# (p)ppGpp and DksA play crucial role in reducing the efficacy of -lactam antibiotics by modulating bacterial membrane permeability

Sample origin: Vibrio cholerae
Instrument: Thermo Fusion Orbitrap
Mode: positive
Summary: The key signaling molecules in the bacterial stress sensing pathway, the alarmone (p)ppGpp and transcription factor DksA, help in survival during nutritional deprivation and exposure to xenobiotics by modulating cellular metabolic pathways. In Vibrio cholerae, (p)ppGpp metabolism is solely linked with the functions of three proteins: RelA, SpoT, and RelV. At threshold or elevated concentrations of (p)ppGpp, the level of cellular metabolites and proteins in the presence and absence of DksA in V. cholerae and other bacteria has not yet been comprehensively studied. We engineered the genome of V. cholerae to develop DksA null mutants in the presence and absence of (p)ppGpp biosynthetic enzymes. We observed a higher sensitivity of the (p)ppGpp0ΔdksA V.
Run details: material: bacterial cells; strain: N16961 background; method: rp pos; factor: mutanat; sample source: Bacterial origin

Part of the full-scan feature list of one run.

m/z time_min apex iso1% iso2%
125.037 1.34 2.5e4 - -
286.090 1.34 1.8e4 - -
124.052 1.34 9.0e3 - -
382.172 1.34 7.5e3 - -
128.107 1.34 4.7e3 - -
121.017 1.34 4.0e3 - -
330.073 1.37 2.5e4 - -
251.070 1.37 1.8e4 - -
398.290 1.37 1.3e4 - -
96.045 1.37 1.1e4 - -
221.059 1.37 6.9e3 - -
332.280 1.37 4.7e3 - -
264.108 1.37 4.7e3 - -
104.053 1.40 4.0e4 - -
168.066 1.40 2.7e4 - -
148.043 1.40 1.7e4 - -
124.057 1.40 1.3e4 - -
141.091 1.40 1.3e4 - -
172.040 1.40 1.2e4 - -
236.077 1.40 7.0e3 - -
241.253 1.40 4.9e3 - -
191.179 1.40 4.7e3 - -
211.133 1.40 4.2e3 - -
152.017 1.40 4.0e3 - -
223.097 1.40 3.6e3 - -
276.108 1.43 8.2e3 - -
702.092 1.43 6.8e3 - -
680.110 1.46 2.8e4 26 -
171.026 1.46 1.6e4 - -
131.034 1.46 8.5e3 - -
141.066 1.46 4.9e3 - -
187.097 1.46 4.8e3 - -
172.977 1.49 1.2e4 - -
193.122 1.49 7.6e3 - -
365.069 1.49 7.2e3 - -
184.058 1.49 6.2e3 - -
248.967 1.49 4.9e3 - -
220.082 1.52 2.3e4 - -
130.965 1.52 2.2e4 - -
99.117 1.52 1.9e4 - -
163.018 1.52 1.2e4 - -
229.216 1.52 1.1e4 - -
225.043 1.52 7.3e3 - -
159.065 1.52 6.7e3 - -
117.055 1.52 6.6e3 - -
386.047 1.52 5.5e3 - -
240.165 1.52 5.4e3 - -
310.207 1.52 5.3e3 - -
205.122 1.52 4.8e3 - -
115.050 1.52 4.7e3 - -
267.196 1.52 4.3e3 - -
143.997 1.52 4.0e3 - -
216.171 1.55 4.7e4 - -
261.037 1.55 1.5e4 - -
141.091 1.55 1.4e4 - -
520.139 1.55 6.5e3 - -
141.014 1.55 4.7e3 - -
205.071 1.58 3.9e4 - -
240.108 1.58 2.7e4 - -
210.061 1.58 2.3e4 - -
187.060 1.58 2.2e4 - -
276.987 1.58 8.7e3 - -
175.024 1.58 7.4e3 - -
243.232 1.58 6.7e3 - -
225.149 1.58 5.1e3 - -
165.091 1.61 4.3e4 - -
255.268 1.61 1.2e4 - -
129.018 1.61 1.2e4 - -
93.070 1.61 1.1e4 - -
259.227 1.61 7.3e3 - -
307.034 1.61 7.2e3 - -
245.077 1.61 6.7e3 - -
161.096 1.61 6.5e3 - -
193.121 1.61 5.7e3 - -
468.102 1.61 5.5e3 - -
226.159 1.61 4.9e3 - -
194.162 1.61 4.5e3 - -
381.102 1.64 2.5e4 - -
275.135 1.64 1.6e4 - -
237.221 1.64 1.4e4 - -
351.055 1.64 1.0e4 - -
183.102 1.64 9.7e3 - -
281.248 1.64 9.4e3 - -
224.114 1.64 8.0e3 - -
217.174 1.64 6.6e3 - -
165.127 1.64 5.5e3 - -
207.211 1.64 5.2e3 - -
197.116 1.64 4.8e3 - -
97.008 1.64 4.3e3 - -
187.169 1.64 4.3e3 - -
139.003 1.64 3.3e3 - -
115.087 1.64 3.3e3 - -
138.043 1.67 4.5e4 - -
205.118 1.67 2.3e4 - -
224.078 1.67 1.7e4 - -
274.081 1.67 1.4e4 - -
419.263 1.67 1.2e4 - -
281.051 1.67 1.2e4 - -
182.104 1.67 1.0e4 - -
357.037 1.67 9.8e3 - -
147.029 1.67 7.8e3 - -
250.130 1.67 7.2e3 - -
143.959 1.67 5.9e3 - -
383.168 1.67 5.5e3 - -
195.966 1.67 4.9e3 - -
223.169 1.67 4.9e3 - -
119.035 1.67 4.6e3 - -
175.002 1.70 4.6e4 - -
247.129 1.70 4.0e4 - -
311.040 1.70 1.5e4 - -
477.042 1.70 1.4e4 - -
296.063 1.70 1.4e4 - -
220.998 1.70 1.3e4 - -
181.010 1.70 8.8e3 - -
411.297 1.70 7.9e3 - -
247.092 1.70 5.7e3 - -
160.025 1.70 5.1e3 - -
236.971 1.70 4.3e3 - -
433.279 1.73 1.8e4 - -
298.115 1.73 1.2e4 - -
320.145 1.73 5.8e3 - -
285.242 1.73 4.9e3 - -
265.216 1.73 3.9e3 - -
81.053 1.73 3.3e3 - -
148.976 1.75 4.2e4 - -
103.039 1.75 6.0e3 - -
242.220 1.75 5.4e3 - -
286.282 1.75 4.3e3 - -
243.196 1.75 3.8e3 - -
179.107 1.78 5.9e3 - -
187.108 1.78 5.1e3 - -
175.108 1.78 4.3e3 - -
134.987 1.81 1.5e4 - -
180.088 1.81 9.8e3 - -
344.091 1.81 8.7e3 - -
125.133 1.81 7.6e3 - -
144.110 1.81 4.1e3 - -
152.032 1.84 4.6e4 - -
246.145 1.84 1.5e4 - -
265.253 1.84 7.9e3 - -
232.013 1.84 7.7e3 - -
346.259 1.84 6.5e3 - -
235.154 1.84 6.1e3 - -
148.976 1.87 4.5e4 - -
166.072 1.87 2.1e4 - -
290.135 1.87 1.5e4 - -
110.105 1.87 8.4e3 - -
225.185 1.87 7.0e3 - -
201.185 1.87 5.5e3 - -
272.230 1.87 5.3e3 - -
107.001 1.87 5.2e3 - -
95.049 1.87 5.1e3 - -
105.935 1.87 5.0e3 - -
297.279 1.87 4.7e3 - -
201.112 1.87 4.4e3 - -
149.961 1.90 3.7e4 - -
162.058 1.90 2.2e4 - -
464.143 1.90 1.3e4 - -
90.948 1.90 1.1e4 - -
115.039 1.90 7.3e3 - -
146.081 1.90 6.9e3 - -
237.185 1.90 5.5e3 - -
189.112 1.90 4.6e3 - -
155.134 1.90 4.3e3 - -
179.180 1.90 4.1e3 - -
152.017 1.90 3.8e3 - -
158.081 1.90 3.7e3 - -
130.965 1.93 2.2e4 - -
113.060 1.93 1.6e4 - -
82.073 1.93 1.5e4 - -
146.974 1.93 6.2e3 - -
158.126 1.93 5.0e3 - -
376.260 1.93 4.2e3 - -
203.143 1.93 4.1e3 - -
332.076 1.96 1.6e4 - -
277.249 1.96 1.1e4 - -
233.113 1.96 9.9e3 - -
100.084 1.96 8.2e3 - -
193.122 1.96 7.7e3 - -
141.066 1.96 4.6e3 - -
125.071 1.96 4.2e3 - -
161.117 1.96 3.7e3 - -
331.284 1.99 1.7e4 - -
266.042 1.99 1.1e4 - -
213.221 1.99 9.2e3 - -
357.067 1.99 8.4e3 - -
270.014 1.99 6.9e3 - -
282.279 1.99 5.5e3 - -
139.039 1.99 5.3e3 - -
136.105 1.99 4.9e3 - -
239.149 1.99 4.0e3 - -
72.081 1.99 3.5e3 - -
118.943 2.02 3.3e4 - -
158.154 2.02 2.5e4 - -
463.131 2.02 1.6e4 - -
199.206 2.02 1.5e4 - -
256.235 2.02 1.2e4 - -
177.992 2.02 1.1e4 - -
374.103 2.02 9.2e3 - -
332.280 2.02 5.5e3 - -
250.188 2.02 4.4e3 - -
145.035 2.02 4.4e3 - -
113.964 2.02 4.2e3 - -
165.091 2.05 4.1e4 - -
299.079 2.05 1.9e4 - -
132.998 2.05 1.3e4 - -
184.969 2.05 8.1e3 - -
455.407 2.05 8.0e3 - -
255.081 2.05 7.4e3 - -
253.253 2.05 6.8e3 - -
241.180 2.05 5.3e3 - -
187.097 2.05 5.2e3 - -
431.086 2.05 4.4e3 - -
139.050 2.08 2.5e4 - -
151.075 2.08 1.4e4 - -
212.053 2.08 1.3e4 - -
75.081 2.08 9.6e3 - -
170.081 2.08 9.6e3 - -
91.039 2.08 8.4e3 - -
121.040 2.08 8.2e3 - -
149.096 2.08 7.9e3 - -
156.146 2.08 7.2e3 - -
100.112 2.08 5.0e3 - -
131.034 2.08 4.5e3 - -
251.237 2.08 4.3e3 - -
124.120 2.08 4.1e3 - -
149.012 2.08 4.1e3 - -
218.183 2.08 3.7e3 - -
293.288 2.08 3.3e3 - -
206.198 2.08 3.0e3 - -
120.981 2.11 2.3e4 - -
85.065 2.11 2.0e4 - -
190.071 2.11 1.5e4 - -
169.159 2.11 1.3e4 - -
185.190 2.11 1.3e4 - -
298.086 2.11 1.2e4 - -
151.148 2.11 1.1e4 - -
285.191 2.11 8.0e3 - -
203.081 2.11 7.3e3 - -
248.967 2.11 6.5e3 - -
258.251 2.11 6.1e3 - -
175.148 2.11 5.0e3 - -
153.034 2.11 4.4e3 - -
469.099 2.11 4.4e3 - -
194.162 2.11 3.8e3 - -
217.216 2.14 3.7e4 - -
285.279 2.14 2.0e4 - -
163.148 2.14 6.4e3 - -
556.138 2.14 6.0e3 - -
153.055 2.14 5.3e3 - -
93.013 2.14 4.7e3 - -
306.243 2.14 3.6e3 - -
304.248 2.17 1.7e4 - -
119.086 2.17 1.5e4 - -
275.007 2.17 1.4e4 - -
218.959 2.17 1.2e4 - -
126.055 2.17 9.0e3 - -
187.009 2.17 6.9e3 - -
106.004 2.17 3.8e3 - -
217.118 2.20 3.5e4 - -
101.023 2.20 2.1e4 - -
202.986 2.20 1.8e4 - -
141.016 2.20 1.8e4 - -
299.258 2.20 1.4e4 23 -
175.028 2.20 1.2e4 - -
135.945 2.20 1.1e4 - -
115.039 2.20 9.8e3 - -
173.154 2.20 9.0e3 - -
264.108 2.20 8.5e3 - -
118.069 2.20 7.7e3 - -
153.041 2.20 6.0e3 - -
253.180 2.20 4.2e3 - -
107.951 2.20 4.1e3 - -
236.209 2.20 3.9e3 - -
298.082 2.23 2.5e4 - -
203.086 2.23 1.2e4 - -
286.090 2.23 1.0e4 - -
188.116 2.23 6.7e3 - -
228.030 2.23 6.5e3 - -
246.097 2.23 6.1e3 - -
221.024 2.23 5.8e3 - -
215.201 2.23 5.7e3 - -
143.082 2.23 5.7e3 - -
83.049 2.23 5.1e3 - -
145.086 2.23 5.1e3 - -
173.081 2.23 4.8e3 - -
172.141 2.23 4.3e3 - -
107.001 2.23 3.8e3 - -
205.118 2.26 1.3e4 - -
122.068 2.26 9.3e3 - -
201.112 2.26 4.7e3 - -
332.280 2.26 4.1e3 - -
137.107 2.26 3.3e3 - -
148.976 2.29 4.7e4 - -
165.091 2.29 3.7e4 - -
171.174 2.29 1.2e4 - -
209.190 2.29 9.9e3 - -
183.102 2.29 8.9e3 - -
108.081 2.29 8.8e3 - -
93.055 2.29 5.3e3 - -
207.159 2.29 3.7e3 - -
181.086 2.29 3.3e3 - -
135.081 2.32 2.2e4 - -
136.953 2.32 1.8e4 - -
139.148 2.32 1.2e4 - -
100.039 2.32 5.9e3 - -
131.107 2.32 5.5e3 - -
280.097 2.32 5.2e3 - -
128.107 2.32 5.1e3 - -
195.967 2.32 4.4e3 - -
95.061 2.32 3.9e3 - -
225.060 2.35 2.3e4 - -
130.965 2.35 2.1e4 - -
141.091 2.35 1.5e4 - -
167.055 2.35 1.5e4 - -
125.003 2.35 1.0e4 - -
163.940 2.35 9.9e3 - -
213.149 2.35 7.2e3 - -
130.159 2.35 7.0e3 - -
113.023 2.35 6.7e3 - -
227.164 2.35 5.5e3 - -
302.172 2.35 5.5e3 - -
136.120 2.35 4.5e3 - -
174.076 2.35 3.9e3 - -
428.382 2.35 3.6e3 - -
115.039 2.38 9.1e3 - -
226.159 2.38 4.7e3 - -
278.573 2.40 2.4e4 - -
315.040 2.40 1.8e4 - -
352.036 2.40 8.6e3 - -
221.084 2.40 8.4e3 - -
347.040 2.40 6.0e3 - -
289.041 2.40 5.9e3 - -
131.002 2.40 4.0e3 - -
313.052 2.43 3.0e4 - -
269.161 2.43 2.3e4 - -
573.099 2.43 1.5e4 - -
334.973 2.43 1.5e4 - -
609.093 2.43 1.4e4 - -
383.034 2.43 9.8e3 - -
557.121 2.43 9.5e3 - -
361.046 2.43 7.2e3 - -
631.076 2.43 6.4e3 - -
264.050 2.43 5.5e3 - -
251.201 2.43 4.8e3 - -
203.143 2.43 3.9e3 - -
343.994 2.46 3.3e4 - -
345.002 2.46 3.0e4 - -
283.033 2.46 2.5e4 - -
513.105 2.46 2.4e4 - -
542.058 2.46 1.8e4 39 -
579.043 2.46 1.5e4 - -
578.035 2.46 1.1e4 - -
300.061 2.46 6.3e3 - -
153.055 2.46 5.9e3 - -
601.024 2.46 5.8e3 - -
133.050 2.46 5.6e3 - -
142.131 2.46 4.6e3 - -
81.053 2.46 4.1e3 - -
143.082 2.46 4.0e3 - -
155.134 2.46 3.1e3 - -
130.965 2.49 2.2e4 - -
325.018 2.49 1.8e4 - -
533.110 2.49 1.8e4 - -
133.101 2.49 1.5e4 - -
569.087 2.49 1.4e4 - -
585.073 2.49 5.5e3 - -
327.015 2.49 5.4e3 - -
229.180 2.49 5.3e3 - -
141.055 2.49 4.6e3 - -
335.046 2.49 4.5e3 - -
126.100 2.49 4.4e3 - -
332.288 2.49 4.3e3 - -
197.117 2.49 4.1e3 - -
320.316 2.52 1.7e4 - -
86.993 2.52 1.5e4 - -
86.105 2.52 6.1e3 - -
394.347 2.52 5.4e3 - -
387.008 2.52 4.2e3 - -
99.044 2.55 1.3e4 - -
79.054 2.55 1.0e4 - -
286.282 2.55 5.2e3 - -
142.167 2.55 5.0e3 - -
237.185 2.55 4.4e3 - -
158.003 2.55 3.4e3 - -
224.067 2.58 1.9e4 - -
141.091 2.58 1.5e4 - -
375.095 2.58 1.5e4 - -
373.081 2.58 7.3e3 - -
430.088 2.58 6.4e3 - -
173.081 2.58 5.8e3 - -
191.179 2.58 3.7e3 - -
164.948 2.61 1.3e4 - -
77.060 2.61 1.1e4 - -
197.190 2.61 8.9e3 - -
129.055 2.61 7.1e3 - -
107.001 2.61 5.6e3 - -
468.102 2.61 5.3e3 - -
143.959 2.61 4.7e3 - -
118.094 2.61 4.5e3 - -
